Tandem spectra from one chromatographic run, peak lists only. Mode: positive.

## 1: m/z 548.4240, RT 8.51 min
115.1104|27.7
117.0854|9.7
173.1537|26.9
175.1315|10.5
231.1948|15.9
239.2342|13.6
241.1956|11.3
269.7179|21.0
272.1897|6.9
277.2144|15.4
291.2144|9.7
293.1746|9.0
295.2248|32.1
298.7354|10.5
307.2568|7.7
385.8113|8.5
405.3188|7.4
447.2879|8.5
533.4519|19.0
539.9112|86.9
540.4102|41.3
540.9118|16.9
542.3861|28.5
542.8979|11.0
545.3883|8.7
546.3763|8.5
546.4197|10.3
548.4265|100.0

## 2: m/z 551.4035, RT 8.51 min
109.0980|29.7
115.1119|22.0
143.0704|16.5
171.1160|14.3
173.1501|78.0
231.1973|23.1
233.1742|19.2
239.2366|22.0
243.1750|28.0
251.1934|14.3
277.2142|18.7
290.2279|14.8
295.2235|61.5
296.2262|18.7
298.7381|24.7
380.3586|14.8
533.4418|17.6
539.9118|55.5
540.4078|81.3
540.9152|33.5
542.3821|67.0
542.8906|46.7
548.3434|17.0
548.4303|45.6
548.9291|68.7
549.3672|53.3
549.4211|57.1
551.4057|100.0

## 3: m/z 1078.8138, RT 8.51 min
115.1093|6.8
117.0886|7.2
147.1079|6.8
175.1288|6.5
231.1945|10.9
289.2397|6.8
291.2076|6.5
325.0435|7.8
329.9619|6.8
332.1903|7.2
491.1124|6.8
516.3803|7.8
517.3817|8.9
526.2581|7.2
529.3412|8.2
633.4387|6.1
740.5622|7.8
951.6379|6.5
996.6859|8.9
1014.7814|6.5
1075.7207|11.6
1076.6993|6.5
1078.8158|100.0

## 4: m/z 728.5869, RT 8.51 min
94.0664|6.8
109.0635|7.7
111.0784|6.5
127.0761|7.4
135.1076|6.5
147.1104|7.1
161.0856|6.5
177.1156|8.6
205.1266|8.9
220.1034|6.8
249.1095|10.0
251.1608|6.8
385.3731|8.0
453.2455|13.9
454.2536|7.4
521.3858|10.6
570.4739|14.2
644.5425|7.7
648.5969|7.7
692.4749|7.7
711.5539|25.4
712.5574|19.8
725.5433|8.3
725.5818|9.4
726.4880|9.4
726.5302|6.8
726.5861|7.4
728.5829|100.0

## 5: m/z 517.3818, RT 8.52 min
105.0310|12.8
107.0958|7.4
120.9066|7.0
123.0387|8.1
127.0784|6.4
145.0678|8.4
177.0889|34.2
178.0933|6.7
195.1278|8.1
215.1788|6.7
224.1659|7.0
229.1374|6.4
233.1122|15.1
234.1225|6.7
251.1198|6.4
261.1422|7.0
262.1552|6.4
263.1928|7.7
310.2857|8.4
341.3041|5.0
350.8944|6.4
377.1945|5.0
471.0885|6.4
477.3334|6.4
478.3051|7.7
482.3618|6.4
515.3686|75.1
517.3832|100.0

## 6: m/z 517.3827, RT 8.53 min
105.0302|6.8
105.0697|5.9
129.0493|6.2
151.0673|5.7
159.1034|8.2
164.1101|5.9
170.9289|6.5
177.0859|10.5
178.0907|10.2
215.1264|6.8
221.1570|5.4
231.1130|5.4
233.1076|19.0
237.1393|5.9
261.1521|6.2
305.1348|7.4
431.3534|5.7
466.3969|5.9
475.3154|5.7
477.3304|6.8
479.3409|4.8
486.8393|6.2
514.3162|5.1
514.4261|5.7
515.3713|23.8
517.3832|100.0

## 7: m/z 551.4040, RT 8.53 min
91.0520|10.1
115.1129|18.9
173.1501|29.0
241.1948|10.5
249.2206|11.3
269.7225|19.8
272.1953|11.3
277.2174|28.6
279.7167|10.9
289.2281|15.1
295.2249|16.8
296.2198|10.5
301.2196|11.3
308.2370|10.5
519.3893|11.8
524.8362|12.2
539.9072|42.8
540.4097|44.9
540.9169|50.0
542.3906|33.6
542.8864|29.4
543.3890|21.0
543.8975|17.7
548.4193|49.2
548.9272|73.1
549.3846|14.3
549.4182|21.0
551.4064|100.0

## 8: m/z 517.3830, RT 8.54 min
107.0856|3.0
121.0948|3.1
135.0738|3.0
139.0751|2.7
139.1055|2.8
143.1061|3.1
153.0900|2.8
177.0878|15.6
178.0921|3.2
178.1438|3.5
191.1445|2.7
197.1586|3.0
222.1540|3.0
223.1609|2.8
233.1121|16.0
239.1581|3.2
243.1564|3.3
256.9377|3.2
259.1509|3.0
261.1433|10.4
262.1425|2.8
289.1722|3.1
425.3294|3.2
464.3510|3.2
484.3683|4.2
499.4574|2.8
515.3707|23.5
517.3853|100.0

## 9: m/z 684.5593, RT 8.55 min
109.1030|7.3
125.1294|7.9
133.0848|9.5
149.0896|8.6
189.1651|8.6
215.1469|7.9
221.1400|10.8
245.1363|13.6
263.2381|7.3
267.1589|10.8
269.2492|7.3
324.2949|7.6
327.3453|7.9
365.1454|10.5
366.1408|10.2
367.1335|7.3
383.2070|8.6
415.2529|7.6
423.3456|7.3
503.4019|7.6
528.8886|7.3
623.5002|7.9
667.5266|27.9
668.5388|15.6
669.5514|8.3
681.5605|14.6
682.5642|7.3
684.5577|100.0

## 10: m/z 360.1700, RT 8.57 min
105.0317|31.9
106.0348|4.6
163.0739|100.0
164.0770|16.3

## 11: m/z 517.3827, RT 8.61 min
105.0299|4.5
135.0253|4.5
159.1209|6.1
169.0780|4.1
177.0877|7.2
179.1402|4.1
182.1625|4.7
199.1315|7.4
229.1103|4.5
250.2541|4.7
262.1503|4.5
287.1808|4.9
290.1365|4.3
314.7599|4.5
337.1842|4.3
342.3110|4.9
365.1588|4.3
389.3487|4.1
421.3653|4.7
466.8390|4.1
477.8400|4.9
479.4094|6.8
481.3782|4.9
502.3495|4.7
514.4099|7.6
515.3575|10.6
515.4109|4.3
517.3829|100.0

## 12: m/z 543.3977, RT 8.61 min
125.1382|9.9
135.1177|8.3
141.1058|8.3
145.1013|7.5
149.1405|7.5
163.0726|8.3
167.1086|10.3
169.1245|9.5
179.1410|7.9
185.1261|8.3
203.1395|9.1
211.1961|7.9
238.2181|10.7
255.2259|9.9
261.1507|9.1
263.1444|7.5
337.1075|8.3
359.3098|7.9
421.3612|7.9
465.3516|7.5
495.3910|7.9
503.3006|7.9
507.4052|7.5
509.3964|7.5
524.4717|9.9
540.4440|13.4
541.3843|16.2
543.4024|100.0

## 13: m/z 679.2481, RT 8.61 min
102.0962|4.1
110.0937|4.7
163.1075|4.2
175.1123|5.8
217.1197|4.1
227.1234|6.3
261.7144|4.1
283.1610|4.2
283.2601|16.4
284.2621|5.4
298.7367|4.9
330.2292|4.2
337.1018|59.9
338.1134|5.2
357.2917|5.2
365.1347|100.0
366.1378|25.2
367.1370|4.1
383.1361|6.3
388.2785|4.1
425.2496|5.2
619.4480|4.1
663.5145|4.7
676.4647|4.7
676.5969|5.2
677.4523|13.5
677.6097|5.6

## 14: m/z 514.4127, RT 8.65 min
97.0652|22.5
105.0312|13.5
133.0938|14.3
151.1136|15.0
161.0957|22.5
163.1106|16.5
169.1219|14.3
177.0912|25.6
178.0938|16.5
192.0994|14.3
193.1161|57.9
195.1369|15.0
240.1614|15.8
275.1928|15.8
299.2591|26.3
341.3074|19.5
377.1887|10.5
381.1150|15.8
469.3380|17.3
476.3751|16.5
477.3981|15.8
481.3846|12.0
511.1959|13.5
512.4247|24.8
514.4109|100.0

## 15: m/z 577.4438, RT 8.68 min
115.1088|3.9
117.0903|11.1
159.0382|3.9
163.1107|6.2
173.1523|13.7
233.1777|3.8
239.8473|4.7
243.1719|6.1
261.1073|5.4
269.7180|6.6
270.2157|6.0
299.1321|4.3
337.1058|3.7
356.7777|3.8
397.3830|3.7
424.8211|3.8
476.3419|3.8
485.3314|3.7
561.5094|4.3
568.9374|21.3
569.4307|14.4
569.9419|4.2
570.4388|5.1
570.4882|3.7
571.4075|12.6
571.9167|5.4
575.4318|4.6
577.4457|100.0

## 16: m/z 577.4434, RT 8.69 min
115.1117|14.9
173.1510|15.8
175.1315|4.5
231.1914|7.8
233.1721|5.0
243.1767|6.3
251.1901|3.1
269.7182|6.8
298.7386|6.7
299.2386|3.9
309.2227|3.3
327.7627|6.3
337.1040|7.1
347.2839|3.3
365.1296|3.2
385.8009|3.6
405.3173|4.6
559.4772|4.2
568.9351|43.5
569.4348|28.8
569.9400|17.3
570.4315|5.7
571.4122|10.4
571.9183|11.9
572.4133|5.4
574.3995|3.8
575.4358|3.5
577.4454|100.0

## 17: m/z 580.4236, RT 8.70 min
115.1099|11.1
117.0901|7.9
157.0985|6.4
173.1517|30.0
174.1567|8.1
214.1572|9.8
231.1971|8.1
233.1765|10.8
272.1982|10.0
293.0732|6.0
298.7393|9.4
299.2312|6.0
301.2153|9.6
347.2644|7.4
414.8203|6.0
563.3942|7.7
568.9314|33.4
569.4312|32.4
569.9413|18.9
570.4307|9.8
571.4128|23.2
571.5311|7.2
571.9092|30.8
572.3939|7.9
577.4464|54.9
577.9478|66.6
578.4472|37.3
580.4240|100.0

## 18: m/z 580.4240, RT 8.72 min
115.1106|26.3
117.0893|7.0
173.1528|26.5
174.1548|5.9
175.1327|7.9
209.0795|6.6
231.1909|9.1
233.1684|11.0
243.1747|8.1
270.7158|9.3
277.2136|6.8
289.2389|5.9
301.2195|7.8
370.2636|5.7
563.3729|8.3
568.8744|5.7
568.9339|33.8
569.4333|34.6
569.9331|19.3
570.9462|7.4
571.4111|19.7
571.9129|14.0
572.4111|9.4
577.4453|71.4
577.9462|68.6
578.4493|37.2
580.4234|100.0

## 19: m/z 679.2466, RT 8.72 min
283.2599|11.8
284.2635|5.1
337.1021|36.3
338.1027|16.7
361.2388|4.2
365.1338|100.0
366.1386|15.8
367.1455|6.2
383.1360|5.5
676.5150|4.5
677.4623|5.3
677.6084|7.6

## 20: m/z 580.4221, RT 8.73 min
115.1111|10.0
116.1150|5.2
117.0905|7.1
173.1537|24.8
174.1551|5.2
231.1913|11.0
233.1750|8.1
243.1750|12.7
277.2121|5.1
278.2158|6.0
293.2057|7.6
295.2256|7.4
298.7409|9.2
301.2157|6.4
327.7634|6.5
330.2354|7.5
347.2863|5.7
505.3288|5.5
568.9315|25.0
569.4319|25.5
569.9333|11.2
571.4130|25.0
571.9138|18.7
572.4102|6.1
577.4446|46.6
577.9435|56.9
578.4532|25.5
580.4242|100.0

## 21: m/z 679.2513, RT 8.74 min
106.9271|5.1
107.0834|4.2
117.0889|5.9
133.0911|4.7
211.1527|4.4
283.2632|22.2
284.2660|4.4
291.2313|4.1
298.7435|4.2
337.1021|40.1
338.1062|16.6
361.2318|4.1
363.2503|5.4
365.1330|100.0
365.2424|4.4
366.1346|37.5
367.1434|7.5
399.2330|5.5
400.2674|4.6
663.4759|7.2
676.6064|11.1
677.4785|6.0
677.4902|12.1
677.6064|16.5

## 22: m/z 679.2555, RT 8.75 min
233.1688|4.7
283.2603|31.3
337.1034|41.1
338.1132|7.3
339.1049|6.4
348.2698|4.1
365.1341|100.0
366.1365|26.4
367.1476|6.7
391.2024|4.4
675.4809|4.9
676.5999|7.6
677.4667|5.8
677.6076|4.3

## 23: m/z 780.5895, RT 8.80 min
109.1009|15.3
111.1140|13.1
115.1124|24.4
133.0847|13.6
155.1261|14.2
159.1385|16.5
173.1500|32.4
174.1593|13.1
175.1296|25.0
189.1429|15.3
219.1370|14.8
232.2023|14.2
236.1391|14.2
283.2758|17.0
313.2672|19.9
337.1039|19.3
347.2763|13.6
365.1342|86.9
587.3981|13.6
609.4816|15.9
772.6014|20.5
773.0765|14.8
777.5336|25.6
777.6145|15.9
777.9275|14.2
778.5671|29.0
778.6284|23.3
780.5876|100.0

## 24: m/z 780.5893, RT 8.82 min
115.1113|12.9
117.0923|12.3
150.9965|6.9
173.1507|21.9
205.1324|7.5
231.1974|7.2
249.1453|7.5
260.2115|7.8
263.1059|6.9
269.7161|7.5
273.1915|7.5
275.2130|6.9
291.2134|6.9
311.2937|6.9
318.1697|7.2
337.1039|11.7
365.1339|35.6
426.2691|8.4
443.2816|8.4
463.3150|7.2
769.5682|7.5
772.0695|8.1
776.5193|10.2
776.5650|14.1
777.6426|9.0
778.5276|8.1
778.6637|11.1
780.5928|100.0

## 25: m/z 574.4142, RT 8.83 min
107.0856|14.2
111.0471|12.0
115.1082|12.0
188.1275|13.1
197.0973|12.6
202.1280|13.1
208.1075|13.1
221.1993|16.4
227.1257|13.1
245.1430|12.6
261.1043|13.1
262.1177|14.8
281.9559|12.6
291.2079|12.0
309.1699|12.6
313.2559|13.7
317.1683|100.0
318.1723|15.9
337.1049|14.2
365.1233|22.4
369.3312|20.2
395.3864|13.1
411.3497|12.0
539.4349|18.6
550.3032|13.7
571.3831|20.2
572.4484|16.9
574.4138|63.4

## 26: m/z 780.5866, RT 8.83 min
115.1058|18.9
139.0400|6.8
139.0763|6.5
173.1543|16.1
176.1276|6.8
201.1061|7.0
223.2056|6.5
231.1938|11.3
233.1754|14.6
243.1007|6.5
270.0003|6.5
283.2615|9.3
293.0088|6.8
342.2746|6.8
365.1329|34.6
399.2343|8.5
429.2751|7.3
463.3730|8.2
543.3828|9.0
714.4325|7.3
766.5666|9.9
772.0961|14.4
776.5950|11.5
777.4783|6.8
777.5543|13.8
777.6358|9.3
778.6436|14.1
780.5929|100.0

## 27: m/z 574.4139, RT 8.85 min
134.9954|10.4
149.1334|10.4
152.1176|10.4
155.1140|12.4
190.1236|12.9
199.1430|10.4
211.1300|10.9
255.1755|11.4
262.1138|11.9
265.2479|11.9
277.2191|18.4
295.2236|16.9
306.7905|11.4
307.1945|11.4
317.1694|84.6
318.1746|29.8
337.1042|15.9
365.1335|17.9
465.1230|11.4
477.3888|10.9
504.3753|10.9
520.0063|10.9
521.4263|13.9
525.5294|13.4
537.4069|13.4
561.4354|10.9
572.4949|15.4
574.4178|100.0

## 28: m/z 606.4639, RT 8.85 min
117.0906|9.4
151.1090|9.8
159.1161|11.0
173.1520|22.8
175.1344|9.4
237.1855|9.4
243.1740|11.0
245.1946|9.8
255.2268|9.8
261.1071|12.6
270.7359|16.7
299.2321|9.4
348.7864|9.4
365.1324|17.1
366.1425|12.2
389.1924|9.8
423.3571|30.9
597.9567|54.1
598.4545|24.8
598.9658|12.6
599.4537|32.1
600.4348|22.8
601.4560|10.2
603.3837|21.1
604.4114|11.8
604.5034|13.4
604.5464|11.0
606.4665|100.0

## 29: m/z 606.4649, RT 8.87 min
115.1095|8.5
173.1515|21.6
175.1382|5.8
177.1106|5.6
233.1815|7.4
241.1915|13.0
267.1492|8.8
270.2161|6.1
285.2138|7.4
298.7390|9.2
301.2239|6.3
301.7239|7.4
327.7582|8.3
328.2708|5.8
330.2358|10.1
365.1396|18.9
367.1429|6.5
371.2327|6.7
423.3599|29.0
424.3669|6.3
481.3849|8.1
573.8607|5.6
597.9564|29.0
598.4585|20.4
598.9597|14.8
600.4379|13.5
600.9318|8.8
606.4691|100.0

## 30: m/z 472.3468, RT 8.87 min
157.1087|15.8
175.0146|18.1
193.0301|10.7
215.0946|12.4
215.1214|11.9
235.2025|12.4
263.2255|11.3
279.2367|7.3
281.2354|10.7
315.1605|10.7
350.2435|13.6
469.3177|7.3
470.4207|11.9
472.3501|100.0

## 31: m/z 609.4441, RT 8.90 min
115.1102|17.9
117.0909|6.4
173.1519|20.2
214.1506|6.0
231.1910|13.3
249.2128|7.8
261.2022|5.6
272.1968|5.5
272.6987|5.9
277.2103|14.2
289.2353|10.2
295.2268|15.3
298.7395|7.4
365.1210|6.3
385.8046|8.5
423.3584|20.6
429.2748|10.2
577.4855|16.7
597.9491|21.2
598.4562|26.4
598.9549|15.8
600.4326|18.2
600.9333|8.2
601.4294|6.4
606.4685|81.7
606.9689|100.0
607.4690|44.1
609.4461|98.4

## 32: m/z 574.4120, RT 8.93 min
105.0686|25.9
125.0938|30.9
126.1009|29.6
135.0785|30.9
136.1203|24.7
164.1153|24.7
171.0954|37.0
209.1613|24.7
225.1106|24.7
227.1981|29.6
231.1342|29.6
277.1358|44.5
277.2065|29.6
279.1947|25.9
293.2198|25.9
295.2256|37.0
317.1703|64.2
319.1842|50.6
337.1016|44.5
338.0977|25.9
383.3504|25.9
389.2352|28.4
415.2297|30.9
443.2355|25.9
527.3992|29.6
541.4401|30.9
555.4171|30.9
574.4091|100.0

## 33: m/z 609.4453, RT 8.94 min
101.0955|4.9
115.1108|17.9
116.0815|5.1
117.0887|4.2
173.1514|20.7
174.1578|7.8
214.1569|10.1
231.1979|8.8
267.1134|4.3
289.2346|4.3
291.2058|4.7
298.7402|6.6
299.2440|4.8
301.2126|6.3
597.9548|15.8
598.4567|26.8
598.9613|8.5
599.4590|4.3
599.9593|5.8
600.4324|14.5
600.9351|13.0
601.4244|5.2
605.9592|4.2
606.4675|61.2
606.9689|58.1
607.4708|40.9
609.4455|100.0

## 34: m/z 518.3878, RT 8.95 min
91.0520|6.7
93.0702|6.7
105.0332|7.4
131.9770|6.7
134.1166|8.5
151.1088|8.9
177.0889|31.6
178.0904|7.1
189.0940|6.7
213.1335|12.1
231.1916|7.8
232.1206|7.4
233.1131|63.5
234.1144|15.6
323.2610|7.1
347.9511|9.9
366.1360|6.7
377.1927|11.0
447.2123|7.1
465.4184|8.5
477.3118|11.3
498.3604|6.7
499.4573|9.6
513.8580|7.1
515.3527|11.0
516.0372|7.4
516.3698|11.7
518.3871|100.0

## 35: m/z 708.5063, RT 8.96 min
187.1523|4.1
227.1687|4.1
251.0408|5.3
327.0768|11.8
345.2341|5.0
365.1342|100.0
366.1379|39.6
383.1374|25.0
439.2007|20.7
440.2074|9.7
441.2108|4.5
495.2654|6.6
496.2664|10.4
607.3973|4.1
663.4521|37.2
664.4549|17.5
665.4618|4.7
706.5800|5.5
708.5099|21.8

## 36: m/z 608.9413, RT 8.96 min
117.0874|6.9
173.1529|14.5
175.1368|7.4
193.1203|4.1
220.1446|3.7
231.1922|12.7
233.1742|4.1
272.1833|4.0
277.2186|4.5
295.2262|5.0
313.2321|4.8
327.7554|4.4
429.2852|4.0
463.3680|4.1
559.4761|3.8
577.4950|4.0
596.4611|4.5
597.9518|25.2
598.3385|3.6
598.4504|16.8
599.4555|4.8
600.4344|8.6
600.9214|10.2
601.4315|5.7
605.4534|5.9
606.4681|52.8
606.9659|59.2
608.9440|100.0

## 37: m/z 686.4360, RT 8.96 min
105.0648|15.3
105.0889|14.1
163.0802|15.3
173.1546|15.3
177.1178|15.3
197.1222|17.0
215.1607|13.0
227.1205|23.2
233.1758|18.6
244.1757|14.7
247.1689|13.0
264.1807|13.0
319.7425|14.1
323.1894|15.8
329.0777|15.3
347.2074|14.1
375.2845|21.5
385.1530|13.6
440.1998|15.8
441.1966|14.1
473.8499|15.8
517.3818|13.0
520.8899|13.6
665.4625|29.4
683.4951|19.2
683.8746|13.0
684.5026|16.4
686.4363|100.0

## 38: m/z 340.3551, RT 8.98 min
105.0322|24.9
106.0366|5.3
121.0641|5.3
127.1098|4.8
163.0737|63.7
194.1218|5.1
214.1477|6.1
287.2044|4.8
323.1787|6.8
337.1112|5.1
338.1064|53.0
340.3552|100.0

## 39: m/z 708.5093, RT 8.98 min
141.1105|4.8
251.0465|4.9
323.2860|4.4
327.0785|22.0
328.0709|5.4
365.1341|100.0
366.1351|27.9
383.1389|23.4
384.1412|5.6
439.1975|19.8
440.2071|6.3
495.2650|12.3
496.2704|8.1
551.3198|4.1
663.4528|31.9
664.4569|21.8
665.4532|4.1
705.5322|4.4
706.5856|4.0
708.5086|28.9

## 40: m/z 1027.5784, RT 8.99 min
243.1009|4.2
365.1339|100.0
366.1393|29.5
367.1422|11.6
440.1933|4.7
496.2705|4.2
663.4570|5.1
664.4630|4.7
685.4293|11.8
1024.6730|4.7

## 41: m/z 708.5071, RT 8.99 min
365.1346|100.0
366.1371|24.7
367.1415|5.8
383.1379|15.0
384.1426|4.2
439.1991|11.7
440.2063|5.8
495.2651|7.1
663.4531|26.8
664.4531|9.6
708.5081|20.4

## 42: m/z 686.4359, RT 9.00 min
134.0728|8.1
147.1152|12.4
157.1010|7.5
177.1157|7.2
181.0907|7.2
195.1203|7.8
214.1593|6.9
264.1783|7.5
273.1967|7.2
277.2151|8.7
290.7328|8.4
293.2128|11.7
309.2826|7.2
342.2374|8.1
356.2591|7.5
367.2209|7.5
384.1433|7.8
385.1585|7.5
401.2410|6.9
403.2353|8.1
411.3602|12.7
472.2198|8.4
521.3665|7.5
571.4334|10.2
642.4243|6.9
655.4302|6.9
666.4626|8.7
686.4374|100.0

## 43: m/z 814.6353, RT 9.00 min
101.0587|11.1
155.1302|14.8
163.0700|15.6
215.1480|11.5
220.2007|9.8
237.1454|11.1
260.2308|10.7
269.7207|9.8
273.1716|15.6
309.2885|11.1
365.1344|30.3
417.2372|10.2
468.3825|9.8
473.3555|13.5
475.3687|28.7
518.3837|10.2
519.2917|12.3
634.5732|12.3
652.5857|100.0
653.5866|23.4
765.5576|10.7
802.5734|10.2
805.5557|10.2
811.0895|13.9
811.6002|11.9
812.6708|11.5
813.0749|11.5
814.6353|11.1

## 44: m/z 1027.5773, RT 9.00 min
183.1755|4.0
365.1347|100.0
366.1374|22.7
367.1392|7.4
374.8303|4.2
496.2692|4.3
664.4719|4.3
685.4333|23.0
686.4337|7.6
1027.5919|4.3

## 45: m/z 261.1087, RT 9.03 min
107.9701|7.5
111.0785|6.7
195.1483|5.5
203.1667|5.5
259.1080|5.2
259.1543|5.5
261.1074|100.0

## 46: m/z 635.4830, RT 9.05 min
117.0890|7.4
133.1008|5.9
149.0944|6.1
189.1514|5.9
211.0912|14.2
229.1646|5.9
241.1980|6.1
283.2630|7.2
284.2662|6.8
319.1882|6.1
334.2083|7.0
347.2135|7.0
362.9853|6.8
365.1407|6.8
464.3510|6.5
510.9013|5.9
599.4257|7.0
617.4533|10.1
618.4623|11.9
626.9667|19.1
627.4881|16.7
629.4526|16.4
630.5770|7.2
632.4724|7.4
632.5765|6.3
633.4758|10.4
633.5749|7.7
635.4852|100.0

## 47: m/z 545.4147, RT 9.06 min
95.0815|6.8
109.0718|5.7
111.0805|9.7
149.0580|5.7
149.0915|5.4
151.0966|6.3
151.1479|7.1
182.1265|5.4
183.1245|5.7
203.1354|6.0
241.2195|6.3
243.1502|5.4
261.1454|15.7
262.1521|5.7
265.9634|5.7
287.2348|7.4
291.1982|7.1
337.1002|6.3
357.0890|6.0
365.1172|5.4
370.7843|6.0
393.1556|5.4
397.3617|6.8
543.3814|6.8
545.4157|100.0

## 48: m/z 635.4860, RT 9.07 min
101.1022|3.1
115.0739|6.2
115.1101|8.0
149.1342|3.1
173.1514|12.6
175.1302|3.4
209.1132|4.7
211.0933|3.9
231.1963|3.4
283.2641|4.5
284.2614|4.8
298.7412|5.3
307.2567|6.2
337.1026|3.9
369.2524|3.9
405.3100|3.9
618.4617|3.4
626.9727|9.9
627.4767|11.4
627.9780|10.2
628.4759|4.3
629.4763|5.5
629.7280|3.3
629.9669|4.1
633.4338|4.0
633.4745|7.0
633.5747|5.4
635.4871|100.0

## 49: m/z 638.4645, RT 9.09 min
115.1121|10.1
117.0918|14.4
173.1524|18.2
231.1926|9.2
233.1748|4.3
272.1885|4.8
289.2343|5.5
301.2194|4.2
347.2794|5.2
349.2558|4.3
371.2307|4.6
405.3285|4.1
411.3619|4.3
507.3995|5.4
605.4695|4.1
626.9692|30.0
627.4778|29.6
627.9702|10.2
629.4557|12.1
629.9542|6.3
630.4538|6.6
630.9413|4.3
635.4875|92.4
635.9890|100.0
636.4911|42.8
638.4650|90.4

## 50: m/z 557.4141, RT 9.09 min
97.0633|6.4
107.0773|7.2
120.0839|7.2
129.0719|5.9
131.0809|5.9
133.0871|7.0
135.1154|6.4
139.0759|6.4
153.1195|5.6
157.0611|7.0
163.1107|5.9
167.0984|6.1
191.1042|10.3
192.1077|7.5
229.1886|6.4
243.1656|6.4
264.2422|7.2
281.2116|6.4
301.1771|10.9
323.3253|7.8
326.3230|6.1
395.3652|8.6
540.4440|6.4
543.4570|7.2
554.5784|6.1
555.3904|10.3
555.4243|7.0
557.4138|100.0

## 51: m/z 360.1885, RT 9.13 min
105.0327|27.7
163.0743|100.0
164.0785|10.1

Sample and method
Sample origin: Homo sapiens
Mass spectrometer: maXis
Material: skin swab
Data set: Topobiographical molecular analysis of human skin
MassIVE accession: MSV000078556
